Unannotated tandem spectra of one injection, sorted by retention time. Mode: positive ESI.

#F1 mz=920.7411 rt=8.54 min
81.0726 = 50
95.0839 = 80
201.1678 = 20
319.2165 = 26
478.4556 = 21
599.4882 = 22
623.4865 = 58
901.0088 = 29
911.4354 = 29
920.7389 = 999

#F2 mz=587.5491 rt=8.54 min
57.0292 = 17
137.8287 = 22
266.7203 = 15
373.0159 = 36
524.1462 = 34
524.2506 = 17
540.9974 = 17
579.4672 = 53
585.2650 = 19
587.5428 = 999

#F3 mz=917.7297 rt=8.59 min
199.0058 = 42
263.2311 = 43
423.3646 = 58
554.8462 = 45
600.5003 = 143
601.5232 = 69
697.1196 = 72
881.7316 = 152
882.7822 = 39
917.7204 = 999

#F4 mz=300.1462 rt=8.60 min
83.0428 = 214
93.0538 = 424
106.0639 = 999
106.1057 = 94
166.2039 = 80
172.8975 = 98
218.0090 = 75
270.0981 = 423
282.1321 = 160
300.1466 = 932

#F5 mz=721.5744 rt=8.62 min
59.0622 = 261
200.9483 = 47
261.2208 = 53
296.2973 = 35
347.2939 = 188
397.2745 = 472
397.3727 = 38
398.2760 = 124
531.2227 = 38
721.5786 = 999

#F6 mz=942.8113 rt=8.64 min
597.4849 = 131
599.4973 = 375
601.5074 = 95
627.5336 = 622
627.6024 = 137
628.5432 = 63
629.5507 = 129
645.5312 = 120
907.7778 = 999
908.7856 = 115

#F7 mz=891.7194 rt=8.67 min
121.0999 = 94
261.2211 = 156
317.2476 = 119
577.5114 = 102
595.4702 = 813
596.4751 = 645
599.5024 = 75
856.7544 = 105
874.6940 = 143
891.7067 = 999

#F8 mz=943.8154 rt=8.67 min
597.4936 = 98
598.4805 = 154
599.4990 = 239
600.5062 = 222
627.5347 = 396
628.5417 = 358
630.5560 = 95
889.7577 = 63
907.7726 = 331
908.7751 = 999

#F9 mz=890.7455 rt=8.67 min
135.1206 = 29
243.2064 = 33
261.2229 = 107
575.5021 = 36
595.4731 = 999
596.4835 = 35
597.4813 = 43
599.5114 = 40
855.7421 = 33
873.6985 = 148

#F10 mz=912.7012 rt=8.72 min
175.1516 = 110
259.2070 = 141
265.2530 = 119
277.2093 = 109
555.4397 = 112
595.4771 = 252
601.5220 = 999
601.6183 = 156
613.4878 = 626
615.4989 = 529

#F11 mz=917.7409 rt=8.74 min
45.0459 = 999
259.2014 = 195
551.4817 = 168
573.4805 = 136
599.4898 = 307
601.5114 = 327
603.5322 = 411
616.4978 = 122
881.7619 = 253
882.7565 = 380

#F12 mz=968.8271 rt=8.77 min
45.0449 = 316
193.1271 = 816
193.1715 = 153
625.5062 = 270
625.5964 = 298
627.5248 = 142
653.5603 = 407
655.5630 = 149
933.7908 = 999
934.7600 = 231

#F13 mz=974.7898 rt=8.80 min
59.0594 = 82
91.9363 = 60
317.0902 = 41
372.7423 = 29
376.2771 = 78
376.3382 = 31
599.4966 = 33
702.8651 = 31
961.9650 = 50
974.7830 = 999

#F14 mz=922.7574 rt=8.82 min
55.0620 = 17
81.9831 = 20
392.7259 = 17
514.8143 = 16
596.4884 = 18
601.5369 = 17
639.5164 = 37
665.4854 = 28
789.9644 = 25
922.7556 = 999

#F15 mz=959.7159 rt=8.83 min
40.0380 = 45
59.0628 = 90
60.0629 = 177
84.9105 = 159
289.2081 = 49
631.5466 = 51
686.8577 = 48
860.9877 = 335
867.1100 = 38
959.7179 = 999

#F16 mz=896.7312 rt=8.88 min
59.0587 = 46
210.1714 = 57
382.4577 = 25
444.9186 = 22
609.9337 = 33
645.2110 = 25
732.8705 = 28
749.9046 = 27
789.6001 = 33
896.7317 = 999

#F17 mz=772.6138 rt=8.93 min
89.0514 = 66
221.0881 = 63
230.8649 = 103
439.2776 = 129
549.0836 = 45
558.5375 = 187
567.4261 = 76
623.5533 = 42
703.5329 = 49
772.6097 = 999

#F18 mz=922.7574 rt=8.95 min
55.0513 = 31
161.1330 = 32
192.7976 = 29
371.1221 = 36
495.6921 = 31
566.7791 = 29
780.6144 = 38
789.9542 = 39
802.9626 = 28
922.7530 = 999

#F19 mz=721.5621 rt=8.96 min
45.9956 = 71
59.0625 = 774
157.0819 = 98
262.9408 = 66
266.2146 = 231
268.3005 = 89
309.8901 = 88
397.2727 = 835
397.3419 = 180
721.5682 = 999

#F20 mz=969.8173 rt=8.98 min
129.0712 = 75
313.1986 = 79
625.5397 = 206
627.5327 = 87
627.8651 = 106
628.5620 = 85
747.7665 = 73
933.8035 = 143
934.7679 = 78
969.8210 = 999

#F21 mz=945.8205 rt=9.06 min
67.0584 = 98
163.1529 = 109
600.5060 = 158
601.5183 = 182
627.5361 = 191
628.5339 = 255
629.5438 = 127
630.5533 = 402
909.7936 = 212
910.7970 = 999

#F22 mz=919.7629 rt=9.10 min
45.0455 = 999
575.4986 = 76
601.5209 = 124
602.5063 = 58
604.5235 = 49
606.5428 = 106
627.5441 = 80
628.5305 = 110
883.7700 = 55
884.7724 = 130

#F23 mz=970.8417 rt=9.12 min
69.0454 = 121
597.4877 = 167
599.5010 = 117
627.5296 = 179
628.5510 = 90
655.5641 = 330
657.5859 = 113
935.8055 = 999
936.8019 = 167
970.8300 = 153

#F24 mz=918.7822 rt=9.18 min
45.0456 = 114
79.0510 = 66
81.0699 = 100
261.2228 = 123
289.2548 = 128
595.4720 = 481
605.5505 = 80
623.5031 = 999
883.7916 = 132
901.7229 = 95

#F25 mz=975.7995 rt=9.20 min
127.8535 = 9
511.3473 = 14
550.8057 = 18
695.5529 = 21
715.4982 = 9
719.6540 = 14
855.5309 = 9
871.5652 = 11
965.4512 = 12
975.8002 = 999

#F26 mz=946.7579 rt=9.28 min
261.2196 = 227
601.5131 = 91
619.4987 = 72
628.5179 = 137
631.5740 = 75
632.5755 = 103
635.4657 = 141
910.8069 = 169
911.8048 = 212
946.7540 = 999

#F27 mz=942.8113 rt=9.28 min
596.4774 = 329
599.5057 = 411
614.4794 = 360
615.5020 = 475
629.5320 = 400
630.5533 = 716
643.5214 = 395
645.5406 = 999
647.5565 = 481
669.5255 = 304

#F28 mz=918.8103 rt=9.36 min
161.1266 = 370
243.2081 = 811
261.2237 = 661
545.4344 = 674
573.4862 = 803
601.5082 = 626
627.5397 = 817
629.5629 = 984
883.7759 = 999
884.7267 = 424

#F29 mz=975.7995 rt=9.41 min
45.0458 = 82
57.0693 = 57
59.0581 = 129
84.9099 = 60
125.0883 = 69
226.9444 = 69
647.5224 = 66
864.9791 = 59
945.6707 = 57
975.7968 = 999

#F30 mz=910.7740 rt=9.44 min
59.0614 = 999
60.0805 = 391
84.9124 = 59
462.1550 = 26
506.1465 = 25
529.4236 = 40
542.5951 = 148
601.4952 = 27
627.5314 = 26
796.6271 = 25

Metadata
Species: Arabidopsis thaliana
Sample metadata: genotype: transgenic line 133 (introduced gene); method: Q-TOF positive MS/MS
Study: Metabolomics Workbench ST000320 - GNPS - Single treatment gene impact on Arabidopsis metabolites
